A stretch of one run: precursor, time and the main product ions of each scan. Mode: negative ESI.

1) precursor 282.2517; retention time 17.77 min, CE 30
[
(282.252, 100)
(208.459, 7)
(146.085, 7)
(89.190, 6)
(85.230, 7)
(70.373, 7)
]

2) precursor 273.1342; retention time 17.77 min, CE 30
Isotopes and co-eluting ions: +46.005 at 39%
[
(273.136, 100)
(213.076, 65)
(161.944, 30)
(158.907, 29)
(145.131, 37)
(141.011, 33)
(87.009, 32)
(59.014, 92)
(57.034, 41)
]

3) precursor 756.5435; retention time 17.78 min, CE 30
[
(492.345, 8)
(474.338, 4)
(464.313, 6)
(309.280, 62)
(295.264, 32)
(282.251, 5)
(281.249, 100)
(148.952, 12)
(140.012, 4)
(119.035, 4)
]

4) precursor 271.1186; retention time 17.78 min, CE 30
[
(271.119, 100)
(77.063, 68)
]

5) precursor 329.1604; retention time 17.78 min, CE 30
[
(329.163, 62)
(204.788, 32)
(87.009, 33)
(59.014, 100)
(58.049, 30)
(50.932, 28)
]

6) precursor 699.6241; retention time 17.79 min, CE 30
[
(640.609, 4)
(639.606, 100)
(638.602, 17)
(637.598, 7)
(409.387, 7)
(408.385, 4)
(397.387, 8)
(396.380, 7)
(395.373, 4)
(253.217, 7)
]

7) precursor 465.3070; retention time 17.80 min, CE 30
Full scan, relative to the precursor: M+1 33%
[
(405.288, 35)
(105.283, 17)
(72.733, 15)
(71.768, 16)
(71.292, 19)
(59.014, 100)
]

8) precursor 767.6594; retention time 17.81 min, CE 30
[
(637.600, 4)
(159.976, 20)
(159.067, 4)
(158.975, 70)
(131.035, 5)
(129.056, 6)
(102.932, 4)
(101.933, 21)
(100.933, 100)
(97.066, 5)
]

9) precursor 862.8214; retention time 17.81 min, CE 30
[
(789.679, 13)
(788.673, 100)
(787.670, 8)
(606.586, 8)
(255.232, 46)
(255.199, 6)
(168.042, 17)
]

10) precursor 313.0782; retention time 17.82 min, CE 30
[
(213.947, 9)
(91.022, 100)
(80.085, 8)
(59.014, 33)
]

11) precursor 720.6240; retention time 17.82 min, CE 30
[
(282.256, 3)
(281.250, 6)
(263.788, 3)
(152.996, 4)
(112.985, 100)
(96.109, 3)
(83.025, 29)
]

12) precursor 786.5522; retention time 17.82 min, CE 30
[
(522.357, 5)
(325.310, 22)
(311.295, 31)
(295.264, 100)
(282.252, 4)
(281.249, 82)
(267.233, 11)
(253.217, 5)
(148.952, 41)
(140.012, 7)
]

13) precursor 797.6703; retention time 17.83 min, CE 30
[
(159.976, 22)
(159.067, 7)
(158.975, 67)
(101.934, 19)
(100.933, 100)
(97.066, 6)
]

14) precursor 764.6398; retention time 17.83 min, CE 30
[
(744.058, 26)
(510.306, 25)
(392.797, 27)
(177.887, 27)
(157.051, 30)
(156.981, 48)
(127.040, 100)
(127.002, 74)
(98.939, 74)
(87.984, 26)
]

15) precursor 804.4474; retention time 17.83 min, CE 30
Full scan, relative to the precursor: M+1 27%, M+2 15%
[
(417.103, 93)
(160.713, 91)
(157.046, 79)
(155.808, 100)
]

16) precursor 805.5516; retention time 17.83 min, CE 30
[
(745.535, 100)
(715.524, 44)
(207.116, 36)
(179.948, 35)
(169.957, 31)
]

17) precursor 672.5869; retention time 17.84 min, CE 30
[
(637.593, 11)
(636.595, 100)
(591.273, 12)
]

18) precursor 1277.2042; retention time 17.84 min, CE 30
[
(698.171, 100)
(225.422, 76)
]

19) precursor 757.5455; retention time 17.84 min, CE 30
[
(636.592, 30)
(310.283, 15)
(309.280, 100)
(296.267, 8)
(295.266, 16)
(282.253, 18)
(281.248, 38)
(121.029, 40)
(88.004, 28)
(87.009, 16)
]

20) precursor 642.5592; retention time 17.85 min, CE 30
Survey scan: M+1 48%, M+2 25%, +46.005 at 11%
[
(123.588, 100)
]

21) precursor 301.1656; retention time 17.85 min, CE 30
[
(301.168, 53)
(170.064, 37)
(145.126, 30)
(121.030, 39)
(59.014, 100)
]

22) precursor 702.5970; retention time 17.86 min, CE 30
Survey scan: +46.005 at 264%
[
(681.382, 75)
(636.760, 100)
(603.016, 98)
(506.265, 81)
(277.151, 89)
(86.925, 78)
]

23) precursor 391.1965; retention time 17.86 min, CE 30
[
(251.743, 16)
(150.341, 20)
(143.330, 16)
(74.788, 16)
(70.043, 18)
(59.014, 100)
]

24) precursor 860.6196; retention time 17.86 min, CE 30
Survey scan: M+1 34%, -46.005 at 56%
[
(787.669, 100)
(786.652, 24)
(685.977, 13)
(668.273, 14)
(101.078, 13)
]

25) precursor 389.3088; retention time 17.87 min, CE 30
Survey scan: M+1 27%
[
(130.105, 3)
(87.009, 5)
(59.014, 100)
]

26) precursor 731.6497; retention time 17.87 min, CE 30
[
(672.631, 4)
(671.630, 100)
(670.627, 19)
(669.624, 7)
(439.399, 4)
(428.403, 4)
(385.362, 8)
(384.359, 4)
(282.252, 5)
(281.250, 6)
]

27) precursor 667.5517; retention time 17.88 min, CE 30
[
(607.587, 29)
(438.395, 53)
(426.395, 63)
(408.384, 12)
(383.353, 100)
(382.369, 24)
(337.347, 33)
(270.244, 15)
(253.217, 25)
(241.217, 20)
]

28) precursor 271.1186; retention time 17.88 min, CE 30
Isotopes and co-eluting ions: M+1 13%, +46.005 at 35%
[
(271.119, 100)
(87.009, 37)
]

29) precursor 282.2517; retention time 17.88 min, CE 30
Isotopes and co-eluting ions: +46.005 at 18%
[
(282.252, 100)
(201.026, 9)
(128.051, 6)
(82.271, 6)
(60.144, 7)
]

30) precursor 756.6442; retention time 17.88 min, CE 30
[
(668.624, 11)
(607.158, 4)
(478.333, 7)
(309.280, 36)
(295.307, 6)
(295.264, 100)
(281.248, 22)
(121.030, 10)
(88.004, 15)
(87.008, 54)
]

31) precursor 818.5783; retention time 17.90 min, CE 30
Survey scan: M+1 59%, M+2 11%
[
(148.952, 100)
]

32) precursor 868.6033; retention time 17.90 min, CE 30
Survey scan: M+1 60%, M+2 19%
[
(787.610, 7)
(786.603, 38)
(668.619, 6)
(536.372, 6)
(339.327, 28)
(311.297, 12)
(295.264, 41)
(281.249, 6)
(268.237, 7)
(267.233, 100)
]

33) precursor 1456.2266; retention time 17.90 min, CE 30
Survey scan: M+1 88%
[
(1094.216, 7)
(787.596, 45)
(786.602, 39)
(340.330, 15)
(339.325, 31)
(311.295, 11)
(296.270, 11)
(295.264, 27)
(268.237, 27)
(267.233, 100)
]

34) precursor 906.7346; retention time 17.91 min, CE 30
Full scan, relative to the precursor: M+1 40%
[
(833.702, 8)
(832.698, 100)
(831.686, 12)
(169.046, 4)
(168.043, 34)
]

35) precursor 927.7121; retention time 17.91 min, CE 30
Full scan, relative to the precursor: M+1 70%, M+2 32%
[
(305.777, 66)
(268.237, 73)
(267.233, 81)
(259.118, 100)
]

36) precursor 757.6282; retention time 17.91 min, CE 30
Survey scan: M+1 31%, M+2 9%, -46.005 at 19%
[
(494.359, 7)
(476.350, 4)
(466.328, 8)
(310.286, 4)
(309.280, 100)
(296.267, 23)
(295.264, 72)
(281.248, 67)
(88.004, 10)
(87.009, 5)
]

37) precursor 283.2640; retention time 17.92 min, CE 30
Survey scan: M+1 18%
[
(283.264, 100)
(201.025, 1)
]

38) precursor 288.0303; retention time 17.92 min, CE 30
[
(228.982, 5)
(227.973, 15)
(203.973, 12)
(185.963, 5)
(59.014, 100)
]

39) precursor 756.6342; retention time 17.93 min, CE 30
[
(478.331, 9)
(460.321, 4)
(309.280, 14)
(296.269, 8)
(295.264, 100)
(281.249, 4)
(87.009, 4)
]

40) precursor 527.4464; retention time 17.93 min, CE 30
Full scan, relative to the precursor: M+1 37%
[
(527.448, 100)
(320.378, 5)
(186.119, 5)
(59.014, 7)
]

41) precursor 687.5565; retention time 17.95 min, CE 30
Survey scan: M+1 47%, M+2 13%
[
(373.508, 79)
(284.020, 91)
(184.542, 82)
(73.870, 100)
]

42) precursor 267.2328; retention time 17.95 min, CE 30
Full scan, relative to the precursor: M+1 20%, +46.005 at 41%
[
(267.233, 100)
(59.982, 6)
]

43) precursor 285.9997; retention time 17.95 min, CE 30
[
(246.899, 14)
(59.014, 100)
]

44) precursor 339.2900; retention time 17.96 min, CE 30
[
(339.289, 100)
(83.291, 10)
]

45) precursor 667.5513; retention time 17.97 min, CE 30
[
(608.595, 48)
(607.586, 100)
(606.583, 14)
(577.568, 14)
(438.395, 24)
(426.393, 24)
(383.353, 36)
(364.358, 16)
(337.350, 11)
(253.217, 10)
]

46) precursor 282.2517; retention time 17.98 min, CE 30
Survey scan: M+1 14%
[
(282.252, 100)
(216.858, 7)
(201.025, 12)
(99.045, 7)
(82.938, 7)
]

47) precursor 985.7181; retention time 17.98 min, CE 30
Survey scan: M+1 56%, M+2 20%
[
(830.676, 8)
(829.683, 34)
(780.585, 3)
(758.602, 4)
(168.043, 10)
(141.017, 100)
]

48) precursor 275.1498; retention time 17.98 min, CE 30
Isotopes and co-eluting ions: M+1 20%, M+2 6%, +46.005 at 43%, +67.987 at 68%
[
(275.152, 100)
(182.103, 35)
(143.070, 38)
(59.014, 92)
]

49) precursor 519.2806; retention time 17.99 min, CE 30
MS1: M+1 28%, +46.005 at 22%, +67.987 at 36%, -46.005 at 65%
[
(437.431, 44)
(168.174, 37)
(113.061, 37)
(112.986, 41)
(100.933, 43)
(61.988, 45)
(59.014, 100)
]

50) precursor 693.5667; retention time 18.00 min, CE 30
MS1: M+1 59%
[
(634.549, 100)
(256.971, 96)
(213.947, 92)
(189.340, 83)
]

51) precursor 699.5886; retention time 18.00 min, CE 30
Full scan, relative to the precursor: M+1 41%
[
(639.615, 100)
(390.094, 27)
(198.067, 22)
(106.120, 22)
]

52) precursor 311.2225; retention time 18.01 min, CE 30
[
(311.222, 98)
(223.207, 100)
]

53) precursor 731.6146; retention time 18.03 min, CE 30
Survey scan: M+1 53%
[
(633.672, 23)
(283.263, 44)
(282.251, 66)
(281.249, 100)
(271.036, 31)
(114.857, 32)
(87.056, 22)
]

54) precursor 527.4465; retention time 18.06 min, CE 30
[
(527.447, 100)
(385.824, 6)
(346.327, 5)
(278.036, 6)
(172.098, 7)
(121.029, 9)
(59.014, 8)
(58.021, 5)
]

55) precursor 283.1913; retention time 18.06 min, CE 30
[
(201.026, 100)
]

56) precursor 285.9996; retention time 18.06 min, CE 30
[
(196.061, 15)
(175.896, 16)
(120.043, 14)
(59.014, 100)
]

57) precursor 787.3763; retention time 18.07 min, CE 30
[
(538.927, 4)
(432.953, 4)
(362.137, 7)
(361.133, 100)
(339.324, 9)
(295.262, 8)
(281.250, 12)
(268.235, 5)
(267.233, 35)
(159.085, 5)
]

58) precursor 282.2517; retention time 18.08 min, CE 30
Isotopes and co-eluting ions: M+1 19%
[
(282.251, 100)
(213.232, 7)
(201.026, 11)
(73.095, 8)
]

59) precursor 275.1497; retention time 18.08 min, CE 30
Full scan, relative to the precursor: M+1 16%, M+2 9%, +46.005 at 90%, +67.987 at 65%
[
(275.152, 52)
(143.072, 53)
(87.009, 39)
(59.014, 100)
]

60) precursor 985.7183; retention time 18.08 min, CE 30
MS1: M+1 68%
[
(829.680, 46)
(153.955, 14)
(141.017, 100)
]

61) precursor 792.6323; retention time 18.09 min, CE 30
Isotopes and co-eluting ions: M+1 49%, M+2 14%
[
(141.017, 100)
]

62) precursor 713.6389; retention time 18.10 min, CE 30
[
(654.629, 7)
(653.622, 100)
(652.614, 11)
(651.615, 8)
(423.404, 6)
(422.401, 3)
(411.404, 7)
(410.398, 6)
(254.222, 3)
(253.215, 6)
]

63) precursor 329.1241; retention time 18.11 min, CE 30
[
(167.061, 23)
(59.014, 100)
(51.067, 25)
]

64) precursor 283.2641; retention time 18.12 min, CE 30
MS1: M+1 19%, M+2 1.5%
[
(283.264, 100)
(201.025, 1)
]

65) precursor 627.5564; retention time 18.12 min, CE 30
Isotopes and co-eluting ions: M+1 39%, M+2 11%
[
(541.264, 100)
(385.116, 86)
(232.875, 84)
(81.037, 82)
(74.934, 81)
]

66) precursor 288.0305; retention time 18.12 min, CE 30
[
(228.981, 5)
(227.973, 16)
(203.973, 11)
(185.963, 5)
(59.014, 100)
]

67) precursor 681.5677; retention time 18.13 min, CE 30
[
(622.604, 10)
(621.602, 100)
(620.599, 11)
(591.590, 10)
(589.575, 5)
(452.413, 7)
(440.410, 9)
(397.369, 12)
(379.378, 18)
(378.375, 14)
]

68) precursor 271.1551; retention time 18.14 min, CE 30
[
(113.062, 100)
]

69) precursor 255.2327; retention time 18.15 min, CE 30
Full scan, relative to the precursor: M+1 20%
[
(255.233, 100)
(173.046, 1)
]

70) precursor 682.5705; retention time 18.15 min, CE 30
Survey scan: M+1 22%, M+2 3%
[
(622.594, 12)
(452.411, 56)
(440.411, 66)
(422.400, 11)
(397.369, 100)
(396.384, 19)
(351.362, 36)
(270.243, 13)
(253.217, 23)
(241.217, 21)
]

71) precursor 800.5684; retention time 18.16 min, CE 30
[
(536.371, 4)
(339.327, 34)
(309.279, 4)
(295.264, 3)
(282.251, 4)
(281.248, 100)
(140.012, 4)
]

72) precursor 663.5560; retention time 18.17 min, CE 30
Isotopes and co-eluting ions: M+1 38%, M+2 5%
[
(354.838, 98)
(252.943, 96)
(223.126, 100)
(75.641, 93)
]

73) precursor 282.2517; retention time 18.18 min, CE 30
[
(282.252, 100)
(201.027, 9)
(135.498, 7)
(130.673, 6)
(83.051, 8)
]

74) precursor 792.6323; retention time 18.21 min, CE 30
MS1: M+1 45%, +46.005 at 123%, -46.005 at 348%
[
(302.403, 13)
(259.777, 13)
(200.872, 12)
(197.373, 12)
(141.017, 100)
(98.370, 10)
(90.300, 13)
]

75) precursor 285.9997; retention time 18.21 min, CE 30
[
(285.996, 35)
(250.254, 23)
(174.925, 25)
(59.014, 100)
]

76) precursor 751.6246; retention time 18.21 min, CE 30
[
(710.638, 11)
(709.635, 100)
(709.475, 3)
(691.624, 25)
(579.569, 8)
(561.558, 3)
]

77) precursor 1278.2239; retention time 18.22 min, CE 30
[
(1109.582, 100)
(185.043, 81)
]

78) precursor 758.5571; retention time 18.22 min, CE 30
[
(309.282, 39)
(303.234, 25)
(295.265, 100)
(281.249, 35)
(95.981, 18)
]

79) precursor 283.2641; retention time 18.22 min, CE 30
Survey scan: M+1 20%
[
(283.264, 100)
(201.026, 1)
]

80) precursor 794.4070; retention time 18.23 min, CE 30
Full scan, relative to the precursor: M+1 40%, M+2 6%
[
(773.212, 12)
(141.017, 100)
(103.923, 13)
(98.113, 12)
(92.879, 12)
]

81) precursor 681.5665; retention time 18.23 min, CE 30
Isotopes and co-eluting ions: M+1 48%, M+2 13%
[
(622.600, 8)
(621.602, 100)
(620.597, 8)
(591.593, 9)
(452.409, 6)
(440.411, 6)
(397.368, 9)
(379.376, 23)
(378.374, 18)
(249.223, 7)
]

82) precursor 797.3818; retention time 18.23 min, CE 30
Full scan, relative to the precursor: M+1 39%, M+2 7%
[
(521.737, 15)
(145.051, 100)
(127.040, 26)
(87.009, 56)
]

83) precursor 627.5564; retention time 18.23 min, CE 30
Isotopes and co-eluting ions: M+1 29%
[
(218.891, 85)
(197.143, 93)
(108.892, 100)
(93.769, 85)
(82.741, 78)
]

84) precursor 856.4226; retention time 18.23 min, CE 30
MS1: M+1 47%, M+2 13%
[
(141.629, 5)
(121.029, 100)
]

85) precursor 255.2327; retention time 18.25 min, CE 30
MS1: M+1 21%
[
(255.233, 100)
(173.045, 1)
]

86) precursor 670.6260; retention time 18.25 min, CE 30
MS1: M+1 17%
[
(611.607, 100)
(371.084, 38)
(266.095, 36)
(188.332, 39)
(171.362, 49)
(109.819, 41)
(85.540, 41)
(73.807, 37)
]

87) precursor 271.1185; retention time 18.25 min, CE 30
[
(271.119, 100)
(264.276, 42)
(59.014, 56)
]

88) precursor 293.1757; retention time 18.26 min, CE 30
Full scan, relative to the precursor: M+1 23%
[
(293.178, 74)
(207.589, 42)
(198.877, 49)
(193.159, 100)
(130.381, 41)
(104.452, 41)
(69.719, 38)
]

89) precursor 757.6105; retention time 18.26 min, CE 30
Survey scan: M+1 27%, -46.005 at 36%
[
(613.599, 79)
(325.091, 81)
(303.232, 81)
(283.265, 100)
]

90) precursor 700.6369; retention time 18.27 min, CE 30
[
(375.999, 99)
(220.766, 97)
(93.117, 100)
(86.028, 97)
]

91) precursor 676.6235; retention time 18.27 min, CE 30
[
(676.619, 100)
(433.012, 31)
(348.567, 27)
(256.450, 28)
(105.759, 29)
(81.948, 28)
(80.699, 26)
(79.507, 28)
]

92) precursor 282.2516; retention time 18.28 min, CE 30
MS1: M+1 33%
[
(282.252, 100)
(221.996, 7)
(201.026, 15)
(103.349, 8)
(82.577, 7)
(82.535, 8)
]

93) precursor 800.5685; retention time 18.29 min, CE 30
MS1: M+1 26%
[
(339.326, 19)
(325.312, 7)
(295.264, 21)
(281.249, 55)
(253.218, 4)
(148.952, 100)
]

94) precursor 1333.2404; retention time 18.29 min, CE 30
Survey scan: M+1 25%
[
(651.614, 82)
(650.609, 100)
(408.378, 9)
]

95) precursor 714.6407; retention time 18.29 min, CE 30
[
(654.626, 100)
(653.620, 15)
(652.614, 12)
(424.407, 6)
(423.407, 6)
(412.408, 9)
(411.402, 10)
(410.398, 8)
(368.362, 4)
(253.218, 6)
]

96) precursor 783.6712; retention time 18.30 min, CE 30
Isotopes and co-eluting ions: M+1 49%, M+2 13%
[
(687.512, 32)
(412.213, 28)
(133.050, 42)
(131.072, 33)
(131.035, 100)
(102.063, 27)
(100.934, 28)
]

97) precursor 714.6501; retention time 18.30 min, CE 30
[
(654.627, 100)
(653.623, 17)
(652.619, 11)
(424.409, 8)
(423.401, 9)
(412.406, 7)
(411.403, 13)
(410.395, 6)
(254.222, 6)
(253.218, 9)
]

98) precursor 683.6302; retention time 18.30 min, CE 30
[
(683.640, 100)
(623.603, 40)
(622.603, 9)
(621.606, 5)
(453.416, 6)
(441.417, 7)
(440.414, 8)
(398.373, 14)
(397.372, 10)
(380.380, 8)
]

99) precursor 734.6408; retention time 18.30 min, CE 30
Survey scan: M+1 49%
[
(499.170, 4)
(313.168, 3)
(112.985, 28)
(83.025, 100)
]

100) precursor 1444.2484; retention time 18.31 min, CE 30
[
(909.481, 82)
(650.612, 100)
(617.241, 71)
(403.242, 72)
]

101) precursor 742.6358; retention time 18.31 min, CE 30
[
(683.641, 10)
(682.636, 100)
(650.607, 5)
(452.412, 7)
(440.409, 6)
(397.367, 12)
(383.355, 3)
(121.029, 33)
(91.004, 9)
(89.025, 4)
]

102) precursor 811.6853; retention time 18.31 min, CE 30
[
(159.976, 20)
(159.065, 5)
(158.975, 63)
(101.934, 24)
(100.933, 100)
(97.066, 5)
]

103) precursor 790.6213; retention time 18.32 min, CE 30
[
(159.950, 7)
(139.007, 100)
(110.997, 6)
(96.961, 11)
]

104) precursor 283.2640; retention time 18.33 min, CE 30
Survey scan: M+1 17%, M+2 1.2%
[
(283.264, 100)
(201.026, 1)
]

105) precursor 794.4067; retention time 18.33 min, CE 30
[
(776.500, 3)
(650.614, 5)
(143.034, 14)
(142.020, 13)
(141.017, 100)
]

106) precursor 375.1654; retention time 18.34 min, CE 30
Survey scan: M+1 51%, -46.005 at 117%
[
(128.680, 18)
(87.008, 18)
(59.014, 100)
]

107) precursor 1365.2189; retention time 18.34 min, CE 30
[
(966.176, 71)
(652.621, 85)
(651.610, 90)
(650.604, 100)
]

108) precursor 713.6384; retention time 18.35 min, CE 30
[
(654.624, 5)
(653.622, 100)
(652.615, 15)
(651.613, 7)
(423.403, 10)
(422.404, 6)
(411.403, 15)
(410.400, 10)
(368.361, 5)
(253.218, 6)
]

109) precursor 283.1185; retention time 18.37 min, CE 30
[
(201.023, 100)
]

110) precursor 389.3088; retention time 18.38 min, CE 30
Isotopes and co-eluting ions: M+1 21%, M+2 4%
[
(59.014, 100)
]

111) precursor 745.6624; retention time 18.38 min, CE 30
[
(685.645, 100)
(684.648, 22)
(665.981, 9)
(399.380, 13)
(305.246, 11)
(303.235, 19)
(277.220, 16)
(158.975, 10)
(152.996, 10)
(120.982, 8)
]

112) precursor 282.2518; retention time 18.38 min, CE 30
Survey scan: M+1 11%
[
(282.252, 100)
(220.262, 6)
(201.025, 8)
(133.950, 6)
(54.999, 7)
]

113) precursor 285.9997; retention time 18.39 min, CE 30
[
(268.198, 19)
(59.014, 100)
(51.932, 18)
]

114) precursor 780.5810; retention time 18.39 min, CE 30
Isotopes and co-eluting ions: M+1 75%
[
(304.109, 54)
(100.934, 100)
(84.826, 49)
]

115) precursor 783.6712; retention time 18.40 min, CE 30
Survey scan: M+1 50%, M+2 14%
[
(553.590, 100)
(377.904, 86)
(264.736, 73)
(200.976, 86)
]

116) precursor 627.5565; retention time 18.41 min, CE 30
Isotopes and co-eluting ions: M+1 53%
[
(484.178, 100)
(154.124, 97)
(140.119, 93)
(137.853, 95)
]

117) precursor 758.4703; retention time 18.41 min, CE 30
[
(682.636, 6)
(305.250, 17)
(304.237, 15)
(303.275, 7)
(303.233, 100)
(283.266, 6)
(277.217, 36)
(275.203, 12)
(152.995, 22)
(112.063, 5)
]

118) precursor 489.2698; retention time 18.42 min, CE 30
[
(82.749, 49)
(76.876, 45)
(63.636, 51)
(59.014, 100)
]

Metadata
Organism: Caenorhabditis elegans
Acquired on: Thermo Orbitrap ID-X Tribrid
Run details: method: negative mode lipidomics, C18; genotype: wild type; medium: NGM plates with OP50, 51 mM NaCl; material: whole worms (day 1 adults); time: day 1 adult; sample source: C.Elegans tissue
Project: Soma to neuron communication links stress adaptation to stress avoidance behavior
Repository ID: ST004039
